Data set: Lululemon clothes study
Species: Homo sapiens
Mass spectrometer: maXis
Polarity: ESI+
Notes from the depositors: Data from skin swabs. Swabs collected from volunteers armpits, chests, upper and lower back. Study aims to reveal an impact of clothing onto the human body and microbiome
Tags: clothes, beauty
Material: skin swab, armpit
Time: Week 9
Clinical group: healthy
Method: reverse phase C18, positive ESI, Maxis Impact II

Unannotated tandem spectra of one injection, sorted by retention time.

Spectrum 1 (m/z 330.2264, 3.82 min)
85.0276:0.11
104.1078:0.13
145.0526:0.12
149.0395:0.10
149.0662:0.12
153.0903:0.10
153.1272:0.10
162.1156:0.11
184.0716:0.44
209.1170:0.10
258.1101:0.11
297.1764:0.11
299.1020:0.10
330.2276:1.00

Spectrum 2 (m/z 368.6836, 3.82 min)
104.1075:0.75
109.0654:0.17
116.0140:0.18
143.0234:0.16
155.0108:0.14
162.0217:0.26
166.0584:0.23
179.0444:0.18
184.0723:1.00
191.1483:0.14
223.1310:0.17
258.1086:0.34
259.1146:0.17
368.6796:0.27

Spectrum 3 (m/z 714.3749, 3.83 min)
103.0406:0.10
104.1062:0.12
133.1012:0.12
165.0207:0.11
165.0872:0.10
181.0833:0.10
184.0732:1.00
264.1643:0.10
317.1804:0.11
375.2277:0.11
389.1938:0.11
523.3085:0.10
641.2769:0.11
714.3776:0.64

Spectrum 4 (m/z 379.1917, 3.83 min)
125.1211:0.48
133.0988:0.50
134.0841:0.63
155.0703:0.53
157.0993:0.48
157.1205:0.55
184.0729:0.77
202.1474:0.48
241.2035:0.50
267.1570:0.50
269.1201:0.52
281.2234:1.00
361.2329:0.74
363.2076:0.53

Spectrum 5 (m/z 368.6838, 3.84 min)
97.0673:0.16
104.1061:0.69
117.0931:0.13
125.0000:0.15
125.0633:0.12
162.0218:0.17
165.1282:0.14
179.1484:0.12
184.0742:1.00
185.0706:0.26
258.1071:0.30
333.2189:0.14
349.1958:0.22
368.6870:0.22

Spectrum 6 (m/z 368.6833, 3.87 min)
104.1044:0.53
105.0721:0.19
109.1029:0.19
145.0623:0.26
163.1119:0.32
184.0739:1.00
206.1626:0.18
207.0815:0.21
246.1371:0.20
292.0665:0.19
336.2149:0.26
337.1191:0.20
342.9396:0.25
359.6737:0.23

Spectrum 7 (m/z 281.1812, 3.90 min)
85.0279:1.00
88.0404:0.46
95.0880:0.86
99.0819:0.94
109.0987:0.47
127.1071:0.54
144.1044:0.46
160.0372:0.57
202.0825:0.51
241.1480:0.54
258.1749:0.49
259.1937:0.49
271.1660:0.57
281.1776:0.80

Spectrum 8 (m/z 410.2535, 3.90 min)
124.1208:0.29
137.1002:0.31
143.0735:0.33
155.0332:0.32
157.0657:0.32
184.0595:0.42
253.1957:1.00
263.0941:0.33
271.2068:0.57
350.8322:0.34
351.1581:0.32
359.1803:0.30
408.2032:0.33
410.2548:0.93

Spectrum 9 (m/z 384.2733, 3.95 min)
85.0248:0.20
95.0882:0.22
107.0861:0.23
124.0496:0.22
127.0732:0.22
153.0950:0.23
167.0683:0.23
184.0741:0.32
185.7923:0.23
211.1443:0.24
253.1971:0.50
369.2151:0.22
382.2705:0.30
384.2730:1.00

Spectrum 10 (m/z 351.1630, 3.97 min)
99.0451:0.49
144.0182:0.32
145.1011:0.37
164.0219:0.33
167.0813:0.31
167.1431:0.30
184.0740:0.37
197.1407:0.38
199.1516:0.32
253.1964:1.00
254.1980:0.42
291.1207:0.37
333.2212:0.32
351.1631:0.59

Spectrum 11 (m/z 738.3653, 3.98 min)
104.1073:0.68
171.1159:0.24
184.0736:0.62
253.1945:0.62
254.1990:0.41
271.2058:1.00
272.2079:0.31
351.1610:0.26
369.1812:0.20
369.6915:0.30
370.1915:0.18
370.2082:0.18
371.1983:0.17
560.3467:0.18

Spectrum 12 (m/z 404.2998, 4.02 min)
85.0264:0.10
95.0860:0.13
123.1171:0.06
125.0565:0.07
137.0589:0.07
181.1583:0.06
197.1873:0.10
225.1135:0.08
231.1382:0.07
316.1171:0.07
325.2105:0.07
331.1849:0.09
371.2098:0.06
404.3009:1.00

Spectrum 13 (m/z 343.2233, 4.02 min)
95.0840:0.29
104.1083:0.48
107.0964:0.35
147.0799:0.45
153.0804:0.33
184.0735:0.78
185.0765:0.43
209.1496:0.29
249.1799:0.32
253.1851:0.39
283.1514:0.29
285.1072:0.30
325.2094:0.46
343.2183:1.00

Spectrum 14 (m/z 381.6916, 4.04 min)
85.0282:0.36
104.1081:0.41
116.0751:0.21
155.0106:0.23
162.0215:0.95
163.1435:0.21
184.0737:1.00
185.0980:0.41
194.1387:0.24
279.1130:0.23
284.1729:0.27
293.1769:0.21
380.1411:0.26
381.6866:0.41

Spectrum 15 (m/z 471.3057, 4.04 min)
123.1153:0.11
124.1228:0.13
162.0779:0.11
202.1071:0.36
324.2152:0.14
331.1841:0.12
355.2130:0.11
371.2140:0.83
371.2593:0.15
372.2237:0.14
415.2381:0.11
445.1443:0.12
469.2887:0.13
471.3077:1.00

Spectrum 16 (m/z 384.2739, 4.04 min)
85.0323:0.10
104.1037:0.19
119.0831:0.11
123.1173:0.12
125.0957:0.15
143.1018:0.13
175.0767:0.11
184.0740:0.14
202.1132:0.12
266.1485:0.13
351.2152:0.12
382.2587:0.28
382.6847:0.11
384.2744:1.00

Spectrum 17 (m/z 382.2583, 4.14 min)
104.1060:0.05
107.0460:0.07
110.1100:0.04
145.1079:0.05
193.1551:0.04
221.1506:0.05
241.2007:0.04
247.1380:0.04
257.2482:0.06
258.1152:0.04
263.0588:0.04
283.0535:0.04
315.1058:0.04
382.2597:1.00

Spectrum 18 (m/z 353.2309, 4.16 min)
93.0694:0.26
95.0899:0.15
104.1107:0.13
127.1115:0.13
151.0789:0.14
154.1393:0.22
161.1373:0.16
186.1429:0.13
191.1014:0.12
210.2167:0.13
213.0878:0.13
227.1320:0.12
336.2308:0.15
353.2297:1.00

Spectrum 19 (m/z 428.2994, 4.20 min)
101.0591:0.21
133.0944:0.18
143.1032:0.17
145.0551:0.16
149.1077:0.21
173.1227:0.16
189.1283:0.18
225.1884:0.18
249.1834:0.32
255.1316:0.17
272.2198:0.18
275.1321:0.22
378.9122:0.22
428.3010:1.00

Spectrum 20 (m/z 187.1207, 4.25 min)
109.1008:0.14
140.1138:0.15
167.9578:0.17
173.1148:0.14
175.0355:0.15
187.1208:1.00

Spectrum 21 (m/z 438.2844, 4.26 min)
83.0113:0.16
102.0545:0.16
125.1012:0.16
149.0994:0.23
159.1039:0.17
165.0822:0.16
182.1040:0.19
202.0117:0.18
211.0840:0.22
255.0966:0.19
283.1907:0.22
386.3016:0.22
407.9482:0.24
438.2881:1.00

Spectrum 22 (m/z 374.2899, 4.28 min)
85.0225:0.05
85.0724:0.04
97.1027:0.05
177.1642:0.11
195.1338:0.05
195.1736:0.10
213.1823:0.07
228.1328:0.05
255.2122:0.07
268.1151:0.05
268.2260:0.04
339.6505:0.05
372.2749:0.11
374.2926:1.00

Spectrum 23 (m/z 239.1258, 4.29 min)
81.0703:0.18
105.0311:0.10
117.0922:0.09
156.9731:0.07
163.0743:0.18
196.1138:0.11
218.1023:0.09
222.1175:0.12
239.1245:1.00

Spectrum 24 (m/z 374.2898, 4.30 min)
93.0732:0.09
97.1025:0.17
107.0819:0.10
109.1089:0.08
113.0569:0.08
171.1366:0.07
195.1738:0.10
229.1410:0.07
257.0943:0.08
277.2231:0.08
297.2025:0.15
297.2687:0.08
372.2735:0.17
374.2902:1.00

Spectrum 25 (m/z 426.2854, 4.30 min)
95.0859:0.18
100.0803:0.20
119.0896:0.19
145.0572:0.17
151.1095:0.17
168.0685:0.17
177.1678:0.26
203.1763:0.17
262.1352:0.18
336.1611:0.17
375.2368:0.21
409.1993:0.17
411.2141:0.19
426.2857:1.00

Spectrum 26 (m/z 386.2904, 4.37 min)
85.0289:0.18
115.1158:0.07
123.1197:0.10
179.1812:0.08
192.0880:0.08
199.1260:0.06
225.1909:0.07
233.0705:0.06
255.1087:0.07
348.4184:0.07
367.2531:0.07
384.2742:0.14
384.6662:0.06
386.2894:1.00

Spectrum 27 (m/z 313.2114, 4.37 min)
85.0274:0.75
99.0470:0.69
109.1026:0.56
121.0995:0.52
130.0442:0.98
144.1024:0.73
149.0635:0.56
158.1228:0.73
167.1420:0.69
189.1597:0.67
257.1688:1.00
267.1858:0.65
293.2000:0.54
296.1366:0.58

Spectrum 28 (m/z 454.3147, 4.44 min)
93.0714:0.09
120.0895:0.06
127.0757:0.06
145.0527:0.10
151.0643:0.06
159.1139:0.08
211.0956:0.06
245.1352:0.06
251.2030:0.11
255.0934:0.06
263.1216:0.06
275.1982:0.08
401.1549:0.07
454.3160:1.00

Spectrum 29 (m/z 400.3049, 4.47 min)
85.0303:0.08
95.0871:0.08
126.0965:0.08
141.0890:0.08
169.1185:0.08
228.1416:0.07
241.1416:0.07
259.1070:0.08
356.3141:0.08
367.1234:0.08
383.1279:0.08
384.1124:0.08
398.2845:0.14
400.3036:1.00

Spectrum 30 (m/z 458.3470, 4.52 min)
85.0558:0.20
109.0987:0.18
149.1100:0.22
163.1127:0.20
181.0432:0.21
210.0984:0.20
213.1159:0.25
217.1420:0.18
287.0307:0.19
356.3160:0.26
452.2065:0.18
456.2665:0.22
456.3261:0.20
458.3465:1.00

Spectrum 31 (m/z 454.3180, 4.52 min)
99.0789:0.35
119.0833:0.44
183.1042:0.26
197.1054:0.32
207.1730:0.32
221.1513:0.27
278.2092:0.32
297.1709:0.31
309.1665:0.29
378.4043:0.32
393.2249:0.37
434.2545:0.28
452.2864:0.36
454.3173:1.00

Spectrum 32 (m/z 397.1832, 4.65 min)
85.0302:0.22
125.0922:0.22
129.0476:0.27
223.0925:0.24
227.0781:0.30
227.1291:0.30
228.1056:0.21
307.1948:0.22
311.1552:0.23
346.6891:0.25
359.2600:0.20
378.2649:0.21
395.2539:0.22
397.1815:1.00

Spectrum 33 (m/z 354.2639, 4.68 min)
85.0276:0.12
99.0788:0.11
119.0723:0.12
123.1153:0.11
147.0910:0.15
184.0754:0.14
204.0886:0.16
235.1701:0.11
239.0554:0.13
273.1828:0.12
279.1463:0.14
295.1891:0.15
337.1696:0.12
354.2636:1.00

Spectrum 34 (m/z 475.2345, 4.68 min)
109.1069:0.20
125.0275:0.18
165.1280:0.21
177.0485:0.17
221.1125:0.19
227.1228:0.18
232.9278:0.20
244.1287:0.22
305.1280:0.20
351.1861:0.21
358.2297:0.22
418.8881:0.22
473.3741:0.18
475.2358:1.00

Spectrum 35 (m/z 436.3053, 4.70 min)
83.0892:0.16
125.0654:0.12
152.0718:0.14
172.0707:0.11
172.1125:0.14
201.1294:0.13
217.0920:0.15
227.1326:0.14
243.1497:0.12
250.1145:0.16
375.2419:0.12
383.2581:0.13
403.2953:0.12
436.3059:1.00

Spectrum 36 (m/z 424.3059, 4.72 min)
99.0835:0.12
101.0611:0.11
121.0999:0.18
149.0955:0.08
165.1268:0.10
173.1462:0.09
181.1290:0.08
223.1431:0.08
269.1726:0.11
349.2376:0.08
364.1384:0.11
365.2389:0.11
409.2767:0.09
424.3042:1.00

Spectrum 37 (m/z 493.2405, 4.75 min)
121.0624:0.20
173.1335:0.23
182.9450:0.22
191.1343:0.19
209.1524:0.20
225.1253:0.27
252.1340:0.19
259.1676:0.19
324.1374:0.19
441.2706:0.22
491.2031:0.31
491.2596:0.37
491.3338:0.29
493.2410:1.00

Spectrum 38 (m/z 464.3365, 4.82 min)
125.1234:0.18
157.0981:0.18
175.1118:0.18
177.0886:0.22
187.1426:0.19
215.0080:0.19
216.1952:0.18
230.1313:0.20
245.1538:0.19
290.1126:0.18
317.1344:0.20
429.2642:0.22
445.1703:0.20
464.3378:1.00

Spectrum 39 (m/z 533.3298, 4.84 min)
125.0966:0.30
139.1160:0.24
184.0719:1.00
189.1080:0.27
211.1352:0.23
316.2848:0.26
317.1697:0.23
345.2325:0.26
347.1155:0.28
373.2168:0.28
374.4400:0.28
387.2336:0.23
464.9315:0.28
515.3223:0.29

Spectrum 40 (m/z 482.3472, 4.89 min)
113.0971:0.15
181.0832:0.16
181.1127:0.19
194.1250:0.16
255.1566:0.15
287.1620:0.17
323.1415:0.15
336.1758:0.15
351.2123:0.15
428.2616:0.15
463.2965:0.17
479.2138:0.15
480.7452:0.15
482.3499:1.00

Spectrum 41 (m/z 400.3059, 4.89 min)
85.0301:0.38
99.0808:0.20
121.0996:0.21
159.0646:0.21
184.0646:0.20
227.1332:0.24
229.1411:0.22
230.0887:0.20
254.1905:0.26
255.0549:0.26
320.1877:0.34
320.3044:0.22
398.1922:0.23
400.3058:1.00

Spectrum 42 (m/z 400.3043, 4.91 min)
85.0190:0.18
125.0609:0.17
135.1167:0.15
159.0609:0.21
162.1373:0.16
182.1647:0.15
183.1552:0.17
187.0937:0.16
237.1227:0.15
256.1437:0.19
353.2092:0.35
362.1492:0.18
378.1754:0.18
400.3070:1.00

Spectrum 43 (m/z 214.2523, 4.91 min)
163.0261:0.06
214.2504:1.00

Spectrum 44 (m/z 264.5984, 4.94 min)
105.0680:0.24
133.0642:1.00
141.0512:0.26
191.0217:0.18
219.0861:0.21
219.1757:0.19
220.1367:0.28
244.0886:0.28
246.1057:0.28
249.1549:0.25
253.0681:0.21
255.0933:0.27
263.0618:0.25
263.0844:0.30

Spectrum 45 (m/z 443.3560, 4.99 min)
91.0383:0.29
97.0965:0.25
268.2840:0.26
274.1578:0.25
281.1707:0.39
282.1855:0.26
283.1901:0.26
332.1456:0.26
340.3191:0.55
341.3189:0.43
365.2668:0.39
423.2932:0.26
441.3345:0.28
443.3551:1.00

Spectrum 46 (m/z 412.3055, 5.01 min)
104.0107:0.15
107.0283:0.14
118.0423:0.81
120.0387:1.00
129.0695:0.35
130.0696:0.14
147.0803:0.16
306.1643:0.18
307.1709:0.25
308.1597:0.21
381.1512:0.13
410.1768:0.25
410.1998:0.17
412.3043:0.44

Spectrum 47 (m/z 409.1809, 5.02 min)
104.0248:0.15
109.0633:0.07
118.0432:1.00
120.0383:0.09
205.1171:0.08
216.2215:0.07
279.1167:0.07
306.0962:0.09
306.1639:0.47
307.1657:0.11
373.2110:0.14
387.1276:0.07
407.2499:0.10
409.1800:0.53

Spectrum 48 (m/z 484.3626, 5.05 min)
85.0284:0.04
121.1021:0.03
139.1091:0.03
145.0462:0.06
173.1253:0.05
176.1533:0.03
205.1287:0.03
209.1557:0.03
225.1557:0.03
245.2230:0.04
281.1903:0.03
281.2436:0.05
368.6747:0.04
484.3649:1.00

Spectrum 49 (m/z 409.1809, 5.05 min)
104.0277:0.20
109.0697:0.24
118.0432:1.00
120.0384:0.23
173.1331:0.22
201.1268:0.21
220.0955:0.20
225.1049:0.21
289.1604:0.22
307.1687:0.24
327.2324:0.21
335.1985:0.24
400.6685:0.22
409.1858:0.59

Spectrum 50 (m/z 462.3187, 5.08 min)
85.0319:0.13
143.0853:0.11
149.0929:0.11
155.0877:0.12
247.0907:0.10
289.1364:0.12
301.2169:0.10
319.2250:0.23
362.1532:0.16
403.2449:0.54
403.4272:0.10
404.2497:0.14
427.3103:0.11
462.3190:1.00

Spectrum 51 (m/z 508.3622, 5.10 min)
92.0596:0.12
105.0678:0.11
123.0851:0.17
127.1159:0.10
133.0744:0.10
155.0181:0.10
159.1169:0.12
173.1196:0.10
173.1371:0.11
177.0856:0.11
317.2154:0.14
319.1977:0.12
505.3423:0.11
508.3662:1.00

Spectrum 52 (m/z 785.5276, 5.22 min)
99.0869:0.16
229.1054:0.17
268.2322:0.17
268.2630:0.69
269.2682:0.33
273.1867:0.21
370.2974:0.44
371.3249:1.00
372.3225:0.24
379.2573:0.18
393.3059:0.43
596.4011:0.17
597.7977:0.17
758.2737:0.19

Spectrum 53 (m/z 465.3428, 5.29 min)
99.0815:0.51
117.0912:0.33
157.1236:1.00
158.1269:0.34
173.1356:0.20
177.0461:0.16
192.0939:0.15
195.0363:0.18
215.1653:0.51
216.0780:0.16
233.1743:0.18
239.1727:0.15
309.0649:0.16
463.3170:0.18

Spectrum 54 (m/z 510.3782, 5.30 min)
115.0391:0.17
119.0865:0.16
157.1006:0.16
161.1273:0.17
162.0919:0.20
163.1534:0.18
195.1138:0.17
235.1368:0.17
265.1816:0.16
353.6943:0.18
457.3622:0.16
463.2970:0.17
507.2848:0.17
510.3818:1.00

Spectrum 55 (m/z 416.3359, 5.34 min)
85.0337:0.09
95.0889:0.15
119.0849:0.09
133.0643:0.12
145.0494:0.18
145.1004:0.09
160.0696:0.13
205.1026:0.09
212.1949:0.09
245.0706:0.10
321.1433:0.11
374.7518:0.12
414.3241:0.57
416.3354:1.00

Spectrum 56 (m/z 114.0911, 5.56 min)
114.0605:0.20
114.0911:1.00

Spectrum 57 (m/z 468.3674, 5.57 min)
99.0819:0.08
109.0989:0.10
137.0962:0.06
168.0686:0.06
173.1302:0.06
239.1356:0.07
261.2526:0.09
271.2356:0.08
281.1530:0.06
307.2678:0.10
325.2140:0.06
326.2060:0.06
435.9364:0.06
468.3682:1.00

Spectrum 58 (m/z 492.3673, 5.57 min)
105.0679:0.13
109.1028:0.17
152.0497:0.13
161.1347:0.14
184.0970:0.13
187.1450:0.14
201.1688:0.13
209.1179:0.15
252.1562:0.13
363.2149:0.15
393.1495:0.17
415.2929:0.13
463.2451:0.13
492.3698:1.00

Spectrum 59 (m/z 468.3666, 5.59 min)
141.0888:0.11
175.1484:0.11
189.1653:0.15
192.0936:0.16
213.1196:0.11
215.0953:0.12
227.2008:0.13
243.0656:0.12
266.0251:0.13
277.1568:0.11
391.2798:0.13
435.3294:0.12
449.6853:0.12
468.3669:1.00

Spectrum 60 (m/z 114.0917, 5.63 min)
114.0906:1.00

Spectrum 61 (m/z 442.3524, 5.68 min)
85.0289:0.06
107.0841:0.07
125.1032:0.07
131.1098:0.06
147.1177:0.06
165.0922:0.07
179.1535:0.08
189.0641:0.06
250.1207:0.08
361.2176:0.06
423.3239:0.10
425.3324:0.06
440.3446:0.09
442.3515:1.00

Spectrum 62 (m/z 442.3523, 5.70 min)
85.0319:0.14
86.0320:0.08
99.0431:0.08
123.1154:0.09
145.0501:0.08
147.0790:0.08
179.1402:0.09
239.2372:0.08
253.1439:0.08
292.1579:0.08
309.1978:0.08
425.3077:0.08
440.3510:0.10
442.3534:1.00

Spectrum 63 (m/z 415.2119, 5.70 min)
119.0919:0.18
133.0664:1.00
134.0719:0.14
223.1339:0.14
228.1685:0.17
281.1376:0.65
298.1589:0.16
301.9881:0.17
307.0200:0.15
308.1481:0.15
337.3819:0.16
338.7037:0.19
345.1479:0.15
387.1548:0.15

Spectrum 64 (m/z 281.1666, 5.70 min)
133.0599:0.39
174.0854:0.49
179.0896:0.42
187.1086:0.42
201.1999:0.58
203.1083:0.64
211.8830:0.46
221.1956:0.51
224.2339:0.46
237.1319:0.47
241.0735:0.41
257.1040:0.41
265.1587:0.47
281.1629:1.00

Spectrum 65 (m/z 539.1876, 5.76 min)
99.0868:0.08
157.1479:0.09
159.1202:0.08
219.1095:0.08
233.1803:0.09
237.0829:0.08
281.2199:0.08
333.1994:0.08
407.2883:0.08
439.1399:0.08
491.2687:0.08
522.1199:0.08
537.3103:0.15
539.1888:1.00

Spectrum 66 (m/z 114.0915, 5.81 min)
97.0399:0.26
114.0917:1.00

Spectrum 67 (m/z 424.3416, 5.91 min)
95.0852:0.16
111.0817:0.17
133.0825:0.16
141.1269:0.19
145.0911:0.19
151.1060:0.17
159.0813:0.17
197.2062:0.17
221.1396:0.22
263.2396:0.20
380.3168:0.17
405.1736:0.15
422.6840:0.15
424.3417:1.00

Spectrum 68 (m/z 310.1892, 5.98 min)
97.0574:0.14
101.0650:0.14
155.1050:0.14
173.0805:0.15
203.1121:0.38
223.1042:0.16
231.0849:0.15
233.2229:0.21
260.1562:0.21
279.1558:0.20
289.1364:0.20
291.1921:0.14
308.3224:0.16
310.1892:1.00

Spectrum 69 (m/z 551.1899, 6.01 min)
105.0658:0.28
149.0613:1.00
171.0975:0.24
171.1288:0.40
193.0850:0.60
207.1153:0.37
267.1241:0.28
283.1633:0.23
336.1975:0.29
375.1990:0.26
385.1977:0.26
537.3414:0.25
549.3373:0.29
549.3573:0.23

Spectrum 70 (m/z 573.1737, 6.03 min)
161.1322:0.07
233.0777:0.08
233.1704:0.07
241.1074:0.07
250.1080:0.08
269.1590:0.09
365.1279:0.11
401.2379:0.08
413.2863:0.09
422.6749:0.07
554.3181:0.07
571.2497:0.07
571.3173:0.09
573.1724:1.00

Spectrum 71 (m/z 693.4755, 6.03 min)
93.0674:0.07
122.0372:0.09
297.1315:0.09
323.2345:0.10
359.1764:0.07
419.2917:0.08
420.1240:0.08
499.0277:0.09
629.9745:0.07
690.4205:0.12
690.5172:0.08
691.2524:0.08
691.3870:0.08
693.4763:1.00

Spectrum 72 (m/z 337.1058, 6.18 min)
147.1225:0.23
151.0813:0.23
176.1515:0.18
193.1357:0.24
195.1697:0.27
225.1046:0.19
228.2106:0.19
294.8976:0.26
295.1097:0.17
303.1589:0.20
315.1088:0.26
334.1634:0.18
335.1798:0.18
337.1077:1.00

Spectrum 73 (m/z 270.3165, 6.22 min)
151.1522:0.21
190.0950:0.33
212.1381:0.18
214.1558:0.12
216.9363:0.12
237.1839:0.21
242.1878:0.24
243.1898:0.20
244.2687:0.13
263.7951:0.23
270.3152:1.00

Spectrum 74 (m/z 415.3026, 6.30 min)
95.1015:0.14
97.0986:0.13
125.0676:0.16
221.1896:0.11
251.0569:0.14
251.0980:0.11
259.1742:0.13
278.1193:0.14
281.0763:0.13
306.0751:0.11
336.2270:0.13
379.1520:0.15
413.3148:0.14
415.3036:1.00

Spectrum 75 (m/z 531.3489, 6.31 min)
112.0701:0.08
189.0749:0.09
283.1633:0.07
284.8515:0.07
331.1738:0.09
415.2784:0.08
420.2300:0.08
435.2005:0.08
451.3618:0.23
452.3618:0.09
529.2653:0.08
529.3080:0.08
529.3809:0.09
531.3494:1.00

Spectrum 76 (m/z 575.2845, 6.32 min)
192.1074:0.06
229.0717:0.04
237.1072:0.04
239.0848:0.06
245.1503:0.04
339.2168:0.04
363.2527:0.04
379.2603:0.05
449.2040:0.04
455.3345:0.13
485.7444:0.04
540.3180:0.04
573.4109:0.06
575.2826:1.00

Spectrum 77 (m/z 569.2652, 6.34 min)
157.1030:0.15
233.0660:0.20
241.0982:0.08
288.1956:0.10
331.2180:0.11
347.1054:0.17
375.2416:0.17
400.3052:0.08
489.3103:0.27
490.2583:0.09
490.3217:0.10
564.0522:0.08
567.2173:0.54
569.2661:1.00

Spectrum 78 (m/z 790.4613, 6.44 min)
219.1271:0.04
233.0707:0.05
399.1783:0.04
453.2271:0.04
457.2126:0.04
675.4626:0.06
693.4777:1.00
694.3415:0.04
694.4757:0.55
695.4764:0.13
696.4804:0.07
709.4301:0.04
711.5153:0.04
788.5656:0.04

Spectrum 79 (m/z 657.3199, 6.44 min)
93.0751:0.15
251.0916:0.20
310.1544:0.19
328.2608:0.17
357.2121:0.16
470.0723:0.20
561.3971:1.00
562.3927:0.21
563.3760:0.15
577.3578:0.20
578.3591:0.21
639.4470:0.23
655.3791:0.18
657.3214:0.39

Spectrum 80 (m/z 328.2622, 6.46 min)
107.0841:0.09
111.1088:0.11
133.0998:0.11
159.1186:0.10
173.1303:0.24
190.9803:0.13
213.1633:0.10
225.0000:0.09
225.1643:0.13
235.2008:0.10
301.1477:0.14
309.2048:0.09
310.9266:0.10
328.2650:1.00

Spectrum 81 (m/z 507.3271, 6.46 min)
85.0980:0.13
133.0897:0.13
171.0690:0.12
171.1419:0.13
187.1522:0.14
204.0289:0.13
221.1364:0.14
239.1787:0.14
297.0321:0.13
324.3204:0.14
457.2979:0.16
469.3187:0.15
473.6760:0.13
507.3298:1.00

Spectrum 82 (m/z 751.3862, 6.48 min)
170.9883:0.05
231.1200:0.06
551.1581:0.05
631.4368:0.14
632.4413:0.08
632.4819:0.05
649.4354:0.07
650.4509:0.13
651.4513:0.12
671.5076:0.06
672.4949:0.05
748.7881:0.05
749.4456:0.07
751.3875:1.00

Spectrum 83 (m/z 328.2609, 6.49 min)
99.0432:0.26
117.9558:0.20
121.1019:0.21
123.1066:0.25
163.0719:0.21
247.0719:0.18
263.2393:0.22
280.2523:0.23
309.2153:0.25
310.2998:0.19
317.1838:0.28
326.2385:0.19
326.3032:0.28
328.2651:1.00

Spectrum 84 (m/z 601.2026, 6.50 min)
107.0696:0.10
133.0864:0.12
151.1473:0.10
173.1543:0.13
174.1562:0.13
177.1141:0.10
232.1989:0.11
233.0782:0.13
381.0973:0.22
397.2468:0.10
415.2560:0.11
479.1622:0.18
479.1994:0.11
601.2028:1.00

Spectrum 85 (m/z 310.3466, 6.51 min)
104.9046:0.13
121.0360:0.16
143.0280:0.13
167.0837:0.19
183.0770:0.26
193.0719:0.12
209.1207:0.13
237.1502:0.14
239.9985:0.17
245.2220:0.16
248.0775:0.20
293.1662:0.13
308.3158:0.14
310.3483:1.00

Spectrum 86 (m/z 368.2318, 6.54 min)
167.0918:0.24
175.1356:0.22
232.1311:0.29
235.1157:0.24
257.2386:0.33
268.2651:0.24
271.1169:0.22
325.3331:0.25
327.0775:0.35
329.1771:0.26
348.1778:0.23
363.3750:0.24
366.6737:0.24
368.2314:1.00

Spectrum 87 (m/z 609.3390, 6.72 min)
193.1554:0.06
264.0254:0.08
295.1547:0.07
299.1678:0.06
319.0241:0.07
372.2049:0.06
401.0912:0.11
449.2346:0.07
556.4172:0.07
591.4315:0.10
593.4188:0.06
607.3256:0.11
607.3974:0.14
609.3412:1.00

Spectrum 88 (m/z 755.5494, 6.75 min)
99.0815:0.31
115.0769:0.09
117.0904:0.19
157.1235:1.00
158.1280:0.16
175.1326:0.18
215.1644:0.60
216.1664:0.11
233.1740:0.13
273.2083:0.22
291.2153:0.09
751.5067:0.08
752.5334:0.10
755.5495:0.23

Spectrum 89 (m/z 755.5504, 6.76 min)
99.0808:0.31
101.0968:0.08
115.0760:0.14
117.0918:0.16
157.1232:1.00
158.1263:0.11
175.1332:0.11
215.1646:0.49
233.1761:0.14
234.1783:0.06
273.2075:0.11
291.2174:0.09
752.5223:0.10
755.5522:0.07

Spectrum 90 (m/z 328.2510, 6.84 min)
97.0692:0.30
101.0910:0.26
115.1138:0.23
117.0934:1.00
127.0778:0.32
135.1029:0.27
175.1338:0.20
176.1394:0.21
227.2099:0.22
233.1772:0.38
233.1985:0.19
234.1849:0.21
311.2567:0.29
326.3787:0.31

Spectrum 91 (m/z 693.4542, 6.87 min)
95.0431:0.06
269.1425:0.10
287.1684:0.09
289.0952:0.06
347.2299:0.07
356.2270:0.09
392.0678:0.06
485.3305:0.07
524.1050:0.08
536.2286:0.07
538.3290:0.10
676.4412:0.08
690.5765:0.07
693.4530:1.00
